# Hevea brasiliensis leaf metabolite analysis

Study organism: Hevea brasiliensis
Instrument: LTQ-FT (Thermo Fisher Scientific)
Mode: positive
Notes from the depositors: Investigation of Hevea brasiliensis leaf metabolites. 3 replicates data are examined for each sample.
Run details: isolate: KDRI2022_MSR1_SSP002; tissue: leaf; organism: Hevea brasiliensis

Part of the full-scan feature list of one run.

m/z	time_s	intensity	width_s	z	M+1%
405.208	1269	8.3e3	41	-	-
493.155	1269	7.0e3	9	-	-
305.142	1269	7.0e3	35	-	-
405.459	1269	6.8e3	43	-	-
553.930	1269	5.5e3	16	-	-
359.747	1271	4.1e3	41	-	-
467.188	1272	9.3e3	7	-	-
818.414	1274	3.7e3	23	-	-
462.234	1276	5.9e3	7	-	-
304.641	1278	1.2e4	22	-	-
379.063	1278	1.2e4	9	-	-
540.947	1278	8.5e3	12	-	-
357.082	1278	7.1e3	9	-	-
401.046	1278	4.5e3	18	-	-
883.210	1278	3.8e3	11	-	-
309.004	1279	5.0e3	12	-	-
304.634	1283	6.6e3	12	-	-
382.029	1283	3.8e3	9	-	-
739.187	1285	2.3e4	9	1	22
379.038	1285	2.1e4	7	-	-
236.184	1285	1.2e4	9	-	-
756.214	1285	1.0e4	9	1	37
761.170	1285	9.8e3	9	-	-
405.197	1285	5.6e3	18	-	-
386.201	1288	2.5e4	7	1	32
492.339	1288	3.9e3	16	-	-
311.995	1290	1.2e4	59	-	-
382.207	1290	6.4e3	9	-	-
409.075	1290	4.4e3	7	-	-
453.128	1292	2.3e4	9	-	-
304.641	1292	1.2e4	30	-	-
391.147	1292	1.2e4	9	-	-
391.154	1292	1.1e4	11	-	-
843.455	1292	8.3e3	12	1	50
386.192	1292	8.0e3	9	-	-
304.634	1292	7.3e3	21	-	-
245.091	1292	6.6e3	11	-	-
470.357	1292	5.8e3	14	-	-
311.001	1292	4.3e3	27	-	-
589.103	1292	3.9e3	11	-	-
425.178	1294	4.4e3	9	-	-
420.223	1294	4.1e3	9	-	-
819.987	1295	4.2e3	18	1	67
812.420	1295	3.8e3	48	-	-
816.970	1297	4.1e3	32	-	-
469.353	1299	1.2e4	7	-	-
305.157	1301	7.3e3	11	-	-
540.947	1302	7.8e3	18	-	-
266.233	1302	4.0e3	16	-	-
305.142	1304	5.6e3	27	-	-
382.029	1304	4.3e3	20	-	-
405.459	1304	4.1e3	13	-	-
379.039	1306	2.3e4	48	-	-
469.354	1306	1.6e4	9	-	-
505.168	1306	1.6e4	11	-	-
814.989	1306	1.3e4	46	1	38
500.213	1306	1.0e4	9	-	-
818.984	1306	8.9e3	16	-	-
462.234	1306	8.3e3	5	-	-
812.992	1306	5.8e3	21	-	-
415.198	1306	4.8e3	15	-	-
405.448	1306	3.7e3	29	-	-
814.973	1308	3.8e3	32	1	34
236.184	1311	1.2e4	39	-	-
453.139	1311	8.9e3	7	-	-
553.262	1313	1.3e4	48	-	-
309.004	1313	5.1e3	14	-	-
304.641	1315	1.1e4	25	-	-
381.036	1315	1.1e4	67	-	-
445.147	1315	9.9e3	11	1	33
304.634	1315	8.5e3	23	-	-
491.336	1315	7.6e3	73	-	-
289.569	1315	5.4e3	5	-	-
311.001	1315	5.3e3	18	-	-
405.196	1315	5.1e3	37	2	40
570.326	1315	4.7e3	21	-	-
405.449	1315	4.1e3	12	-	-
385.147	1315	3.9e3	18	-	-
663.103	1317	6.2e3	10	-	-
669.119	1317	5.8e3	10	-	-
1187.425	1317	4.8e3	10	1	83
508.203	1317	4.4e3	9	-	-
370.592	1319	1.5e4	9	2	39
289.575	1319	9.6e3	10	-	-
704.129	1319	8.3e3	7	-	-
601.108	1319	6.6e3	9	1	24
289.578	1319	4.4e3	10	-	-
541.281	1320	4.1e3	58	-	-
739.188	1326	1.3e4	11	1	33
483.147	1326	5.1e3	7	-	-
305.136	1326	5.1e3	19	-	-
761.170	1326	4.8e3	11	-	-
379.064	1326	4.7e3	7	-	-
415.449	1326	4.2e3	32	-	-
480.208	1329	1.4e4	12	-	-
460.277	1329	4.8e3	12	-	-
311.001	1329	4.2e3	9	-	-
236.182	1329	4.2e3	28	-	-
485.163	1331	2.3e4	12	-	-
485.147	1331	4.0e3	9	-	-
811.921	1333	1.7e4	175	-	-
457.241	1333	1.1e4	9	-	-
452.286	1333	8.4e3	7	-	-
405.208	1333	5.9e3	48	-	-
208.039	1333	5.3e3	23	-	-
469.354	1334	2.0e4	34	-	-
612.209	1334	5.4e3	89	1	37
382.029	1334	5.2e3	21	-	-
453.137	1334	5.1e3	9	-	-
266.233	1334	3.8e3	33	-	-
347.131	1336	1.2e4	7	-	-
342.176	1336	8.9e3	9	-	-
540.947	1338	1.0e4	48	-	-
304.634	1338	7.0e3	18	-	-
415.198	1338	5.6e3	46	-	-
436.055	1338	4.8e3	11	-	-
326.121	1338	3.9e3	9	-	-
379.064	1340	8.1e3	12	-	-
365.121	1340	5.8e3	9	-	-
311.001	1340	5.3e3	10	-	-
405.447	1340	4.4e3	44	-	-
374.108	1340	4.3e3	14	-	-
1123.647	1345	8.6e3	80	-	-
405.208	1345	7.1e3	30	-	-
405.459	1345	6.0e3	33	-	-
411.125	1347	7.8e3	7	-	-
570.325	1347	7.1e3	102	-	-
816.970	1347	4.7e3	14	-	-
304.641	1348	1.3e4	34	-	-
406.171	1348	1.3e4	5	1	43
814.989	1348	1.2e4	69	-	-
817.990	1348	4.3e3	14	-	-
411.126	1350	2.3e4	12	-	-
271.188	1350	1.6e4	10	-	-
304.634	1350	9.7e3	21	-	-
470.357	1350	7.7e3	53	-	-
473.097	1350	7.5e3	9	-	-
353.121	1350	6.6e3	9	-	-
1124.648	1350	6.5e3	123	-	-
811.903	1350	6.0e3	16	-	-
309.004	1350	5.9e3	38	-	-
406.160	1350	4.7e3	7	-	-
411.115	1350	4.2e3	9	-	-
821.391	1350	3.6e3	74	-	-
377.178	1354	4.1e3	7	-	-
1019.225	1355	7.7e3	11	1	60
561.194	1355	7.6e3	9	-	-
556.239	1355	5.0e3	9	-	-
579.150	1357	6.9e3	11	-	-
497.127	1357	5.6e3	7	-	-
499.328	1357	4.2e3	9	-	-
405.173	1361	6.2e3	9	-	-
467.144	1361	5.5e3	7	-	-
208.039	1361	4.1e3	7	-	-
425.178	1364	8.4e3	5	-	-
420.223	1364	6.1e3	10	-	-
365.084	1366	1.1e4	5	-	-
815.992	1366	5.9e3	30	-	-
403.196	1366	3.7e3	12	-	-
360.129	1370	2.0e4	9	-	-
365.084	1370	1.8e4	7	-	-
405.207	1370	5.6e3	12	2	32
427.054	1370	4.5e3	10	-	-
360.120	1370	3.9e3	9	-	-
304.634	1371	9.0e3	39	2	48
377.178	1371	3.8e3	23	-	-
305.144	1373	6.2e3	10	-	-
449.107	1373	5.3e3	7	-	-
505.168	1375	1.5e4	13	1	20
500.213	1375	8.5e3	13	-	-
773.200	1376	6.1e3	14	-	-
463.156	1376	5.1e3	5	-	-
311.001	1376	4.5e3	13	-	-
795.197	1378	2.2e4	9	-	-
379.039	1378	2.0e4	14	-	-
553.261	1378	1.2e4	32	-	-
426.597	1378	8.6e3	7	-	-
773.174	1378	7.3e3	9	-	-
506.187	1378	5.9e3	9	-	-
398.201	1380	6.4e3	6	-	-
266.233	1380	4.7e3	19	-	-
795.181	1380	4.3e3	7	-	-
608.268	1380	4.3e3	30	-	-
379.064	1382	4.3e3	9	-	-
403.158	1384	1.8e4	9	-	-
469.354	1384	1.8e4	40	1	32
398.202	1384	1.3e4	9	-	-
311.995	1384	1.2e4	8	-	-
553.930	1384	4.8e3	26	-	-
311.001	1384	4.0e3	17	-	-
304.641	1386	1.3e4	25	2	60
493.167	1386	8.6e3	7	-	-
305.136	1386	5.8e3	41	-	-
420.187	1386	5.2e3	7	-	-
449.108	1387	1.3e4	16	1	30
339.107	1387	8.0e3	7	-	-
208.039	1387	6.9e3	38	-	-
361.089	1387	6.6e3	5	-	-
249.206	1387	6.1e3	36	-	-
359.746	1387	4.4e3	20	-	-
493.168	1389	1.2e4	5	-	-
356.134	1389	1.0e4	10	-	-
381.036	1389	8.8e3	38	-	-
947.382	1389	5.4e3	20	-	-
309.004	1389	4.9e3	38	-	-
405.447	1389	4.4e3	21	-	-
236.184	1391	1.3e4	40	-	-
304.641	1391	1.2e4	27	-	-
699.191	1391	9.0e3	13	1	41
459.108	1391	9.0e3	22	-	-
250.571	1391	8.8e3	20	-	-
464.087	1391	8.5e3	20	-	-
304.634	1391	8.1e3	24	2	46
715.155	1391	7.0e3	10	-	-
340.110	1391	5.6e3	10	-	-
669.119	1391	4.6e3	10	-	-
420.223	1391	4.2e3	10	-	-
424.099	1391	4.0e3	10	-	-
939.233	1393	1.6e4	12	1	52
370.592	1393	8.6e3	12	-	-
289.568	1393	6.9e3	8	-	-
425.178	1393	6.5e3	7	-	-
271.188	1394	1.3e4	8	1	30
934.277	1394	1.3e4	10	1	42
289.575	1394	1.3e4	12	-	-
663.102	1394	1.0e4	13	1	44
289.569	1394	8.7e3	12	-	-
249.206	1394	7.1e3	8	-	-
601.132	1394	6.7e3	10	-	-
405.459	1394	6.2e3	33	-	-
1174.321	1394	4.8e3	8	-	-
721.170	1394	4.2e3	14	-	-
818.915	1394	4.0e3	19	-	-
289.071	1394	3.7e3	10	-	-
541.281	1396	5.6e3	19	-	-
1187.424	1396	5.5e3	10	1	69
812.422	1396	4.3e3	31	-	-
361.090	1397	2.0e4	12	-	-
579.162	1397	1.7e4	13	-	-
540.612	1397	1.2e4	96	-	-
382.029	1397	5.1e3	28	-	-
551.352	1397	5.0e3	15	-	-
289.578	1397	4.7e3	12	-	-
379.038	1399	2.3e4	10	-	-
271.188	1399	1.7e4	27	-	-
311.995	1399	1.4e4	63	-	-
411.060	1399	6.7e3	9	-	-
458.202	1399	6.6e3	12	-	-
344.126	1399	6.5e3	9	-	-
344.132	1399	6.2e3	12	-	-
349.081	1399	6.0e3	12	-	-
463.143	1399	5.0e3	10	-	-
463.152	1399	4.7e3	9	-	-
486.068	1399	4.1e3	15	-	-
361.081	1399	4.1e3	22	-	-
553.930	1399	4.0e3	13	-	-
390.175	1401	8.3e3	7	-	-
339.100	1401	8.2e3	12	-	-
349.086	1401	5.5e3	10	-	-
405.458	1401	4.6e3	22	-	-
249.206	1403	5.0e3	9	-	-
612.289	1403	3.8e3	47	-	-
236.184	1404	9.2e3	13	-	-
395.127	1404	7.7e3	8	-	-
1152.348	1404	5.7e3	12	-	-
1157.303	1404	4.5e3	12	-	-
493.168	1406	2.3e4	13	-	-
390.176	1406	1.4e4	8	-	-
395.121	1406	7.0e3	12	-	-
439.153	1408	1.9e4	10	-	-
439.145	1408	1.6e4	13	1	24
219.579	1408	8.4e3	15	-	-
488.213	1408	7.2e3	15	-	-
344.228	1408	5.9e3	6	-	-
219.575	1408	5.5e3	12	-	-
382.029	1408	4.9e3	25	-	-
248.578	1408	4.0e3	10	-	-
399.165	1409	2.0e4	8	-	-
469.353	1409	1.8e4	16	-	-
814.989	1409	1.1e4	45	-	-
501.128	1409	7.5e3	8	-	-
434.189	1409	6.1e3	10	-	-
249.206	1409	5.1e3	7	-	-
812.992	1409	4.5e3	26	-	-
305.143	1411	4.5e3	17	-	-
816.986	1413	1.2e4	25	-	-
386.160	1414	7.1e3	10	-	-
818.984	1414	4.8e3	16	-	-
208.039	1416	5.9e3	9	-	-
473.596	1416	5.4e3	7	-	-
815.992	1416	3.6e3	26	-	-
621.215	1418	7.9e3	11	-	-
616.260	1418	4.9e3	13	-	-
460.239	1418	4.5e3	7	-	-
501.158	1420	1.7e4	11	-	-
889.197	1420	1.4e4	17	-	-
496.203	1420	9.6e3	11	-	-
884.242	1420	9.4e3	11	1	53
474.098	1420	6.7e3	11	-	-
309.004	1420	6.1e3	37	-	-
311.001	1420	5.8e3	20	-	-
884.223	1420	4.1e3	7	-	-
377.042	1421	2.5e4	17	-	-
609.216	1421	6.9e3	9	-	-
405.207	1421	4.9e3	13	-	-
889.179	1423	6.0e3	15	-	-
266.232	1423	4.6e3	15	-	-
867.198	1425	1.9e4	17	1	47
890.201	1425	7.1e3	17	-	-
469.168	1425	4.8e3	8	-	-
415.198	1425	4.3e3	37	-	-
867.165	1428	8.5e3	15	1	67
494.110	1428	7.5e3	10	-	-
515.174	1429	7.8e3	13	-	-
208.039	1429	5.5e3	36	-	-
304.640	1431	1.1e4	7	-	-
304.634	1431	8.0e3	34	-	-
553.590	1431	4.1e3	12	-	-
379.039	1433	2.5e4	32	1	11
236.184	1433	1.3e4	29	-	-
324.207	1433	3.8e3	35	-	-
307.994	1434	1.3e4	193	1	15
1123.648	1434	1.3e4	25	-	-
249.206	1434	7.1e3	32	-	-
541.281	1434	7.0e3	7	-	-
304.641	1436	1.2e4	9	-	-
440.148	1436	4.5e3	7	-	-
266.233	1436	4.2e3	36	-	-
470.357	1438	6.3e3	12	-	-
382.029	1438	5.7e3	14	-	-
405.459	1440	5.2e3	41	-	-
415.197	1441	4.1e3	8	-	-
311.001	1443	5.9e3	17	-	-
377.042	1445	2.6e4	12	-	-
379.039	1445	1.6e4	16	-	-
540.612	1445	9.2e3	19	-	-
304.641	1446	1.2e4	24	-	-
491.336	1446	8.9e3	39	-	-
405.208	1446	6.8e3	11	-	-
437.104	1446	4.0e3	12	-	-
570.827	1446	3.8e3	12	-	-
705.190	1449	4.6e3	10	-	-
291.081	1451	2.5e4	12	1	20
351.086	1451	1.4e4	10	2	50
437.105	1451	8.8e3	9	-	-
362.581	1451	5.4e3	6	-	-
351.084	1451	5.3e3	11	-	-
291.084	1452	2.6e4	12	-	-
705.203	1452	2.1e4	9	1	30
271.188	1452	1.7e4	21	1	20
455.100	1452	1.7e4	7	2	45
372.129	1452	1.5e4	9	-	-
645.181	1452	1.4e4	7	-	-
415.123	1452	1.2e4	12	-	-
600.138	1452	1.2e4	7	2	61
487.108	1452	1.1e4	6	-	-
499.076	1452	9.1e3	9	-	-
432.150	1452	7.9e3	10	-	-
731.180	1452	7.8e3	6	-	-
399.067	1452	6.5e3	12	-	-
480.081	1452	6.5e3	11	-	-
632.147	1452	6.2e3	6	-	-
405.207	1452	5.0e3	7	-	-
372.079	1452	4.9e3	7	-	-
372.126	1452	4.8e3	7	-	-
485.061	1452	4.5e3	10	-	-
372.120	1452	4.2e3	7	-	-
791.202	1452	3.7e3	4	-	-
455.086	1452	3.7e3	7	-	-
355.094	1454	1.2e4	9	-	-
377.075	1454	9.5e3	12	-	-
355.099	1454	9.0e3	9	-	-
258.568	1454	5.7e3	7	-	-
409.109	1455	8.9e3	7	-	-
226.560	1455	4.3e3	11	-	-
404.155	1457	9.4e3	7	-	-
304.634	1457	6.7e3	12	-	-
713.157	1459	7.9e3	5	-	-
821.896	1459	5.8e3	16	-	-
405.447	1459	4.9e3	17	-	-
409.111	1460	2.5e4	9	-	-
470.357	1460	5.8e3	24	-	-
415.448	1460	4.6e3	24	-	-
409.099	1460	3.9e3	12	-	-
867.214	1462	9.9e3	14	1	56
560.234	1462	4.3e3	8	-	-
298.189	1462	3.8e3	26	-	-
379.039	1464	2.3e4	10	1	12
271.188	1464	1.8e4	38	-	-
311.995	1464	1.2e4	15	-	-
867.199	1464	7.0e3	10	-	-
565.189	1464	6.9e3	7	-	-
382.029	1464	5.9e3	46	-	-
595.145	1464	3.9e3	21	-	-
811.902	1467	5.2e3	42	-	-
553.928	1467	4.9e3	12	-	-
469.354	1470	1.9e4	19	-	-
304.640	1470	1.3e4	14	-	-
405.208	1470	7.5e3	26	2	30
379.064	1470	4.5e3	11	-	-
